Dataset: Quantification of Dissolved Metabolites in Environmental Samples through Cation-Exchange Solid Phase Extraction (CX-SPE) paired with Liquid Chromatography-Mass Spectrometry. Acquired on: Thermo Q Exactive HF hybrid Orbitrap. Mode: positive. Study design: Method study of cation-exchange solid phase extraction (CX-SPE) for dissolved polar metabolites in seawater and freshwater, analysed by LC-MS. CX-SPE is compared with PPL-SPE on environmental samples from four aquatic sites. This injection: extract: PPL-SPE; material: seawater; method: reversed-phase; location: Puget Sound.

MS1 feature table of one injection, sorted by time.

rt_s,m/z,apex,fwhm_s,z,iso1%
175,295.115,1.0e5,4,-,-
175,223.097,8.1e4,7,-,-
175,225.112,7.6e4,10,-,-
175,146.055,1.1e5,7,-,-
176,250.051,7.3e4,175,-,-
176,128.107,1.6e5,9,-,-
176,135.081,4.7e5,5,1,11
176,107.086,2.9e5,10,-,-
177,93.070,2.6e5,6,-,-
177,110.522,8.8e4,4,-,-
177,126.092,8.8e4,5,-,-
178,143.107,2.4e5,5,-,-
178,142.070,1.4e5,4,-,-
178,130.562,1.3e5,4,-,-
178,238.075,2.3e5,4,-,-
178,223.094,1.8e5,4,-,-
178,128.547,1.4e5,4,-,-
178,247.086,1.2e5,4,-,-
178,179.037,1.1e5,361,-,-
178,148.523,1.0e5,28,-,-
178,110.522,9.4e4,3,-,-
178,145.122,8.0e4,5,-,-
178,215.059,7.1e4,4,-,-
178,293.150,6.5e4,13,-,-
178,140.055,3.6e5,4,-,-
178,204.160,2.5e5,4,-,-
178,149.035,8.4e4,205,-,-
178,137.552,7.8e4,3,-,-
179,254.048,7.8e4,3,-,-
179,184.105,6.7e4,5,-,-
179,126.972,6.6e4,174,-,-
179,248.150,6.6e4,7,-,-
179,167.107,3.1e5,6,-,-
180,222.531,6.8e4,45,-,-
181,151.091,1.3e5,2,-,-
181,111.969,1.2e5,190,-,-
181,197.097,1.1e5,2,-,-
181,163.076,8.9e4,5,-,-
181,99.532,2.8e5,198,-,-
181,244.155,4.3e5,4,1,14
181,199.097,3.9e5,4,-,-
181,216.123,3.0e5,4,1,12
182,416.213,1.6e5,5,1,23
182,197.097,2.2e5,3,-,-
182,221.079,1.3e5,5,-,-
182,184.097,1.2e5,5,-,-
182,334.186,7.4e4,5,-,-
182,151.092,1.9e5,3,-,-
183,218.073,9.9e4,5,-,-
183,110.522,9.5e4,5,-,-
183,181.086,8.9e4,5,-,-
183,147.102,7.3e4,5,-,-
183,178.080,7.2e4,4,-,-
184,295.115,2.2e5,5,-,-
184,125.060,3.6e5,5,1,10
184,273.134,1.1e5,5,-,-
184,129.055,6.6e4,6,-,-
184,200.201,1.8e5,8,-,-
184,229.141,7.1e4,9,-,-
184,222.113,6.4e4,5,-,-
185,218.139,1.4e5,6,-,-
185,207.159,7.0e4,9,-,-
185,149.060,1.3e5,9,-,-
185,287.149,6.4e4,5,-,-
185,304.176,1.4e5,6,-,-
185,254.048,1.3e5,4,-,-
185,147.055,7.3e4,5,-,-
185,197.049,6.5e4,3,-,-
186,332.207,2.5e5,5,-,-
186,215.059,1.5e5,4,-,-
186,140.556,6.7e4,4,-,-
186,238.075,4.2e5,5,1,10
186,128.547,3.1e5,4,-,-
186,137.552,1.4e5,5,-,-
186,229.065,8.8e4,5,-,-
186,203.066,6.4e4,4,-,-
187,205.163,7.3e4,4,-,-
187,201.112,2.5e5,6,-,-
187,160.568,1.0e5,6,-,-
187,110.522,8.2e4,3,-,-
188,165.091,4.7e5,7,-,-
188,143.107,3.6e5,5,-,-
188,181.086,1.4e5,5,-,-
188,226.083,7.3e4,6,-,-
189,155.070,1.7e5,6,-,-
189,149.552,8.0e4,5,-,-
189,274.202,7.5e4,5,-,-
189,262.165,8.1e4,7,-,-
190,230.139,1.2e5,7,-,-
190,232.191,2.0e5,5,1,17
190,260.186,8.4e4,15,-,-
190,109.102,3.2e5,6,1,11
190,169.122,1.8e5,5,-,-
190,147.044,1.7e5,4,-,-
190,187.133,1.5e5,4,-,-
190,209.115,1.1e5,4,-,-
191,151.112,1.8e5,5,-,-
191,274.122,1.4e5,90,-,-
191,165.046,1.3e5,92,-,-
191,258.170,1.3e5,7,-,-
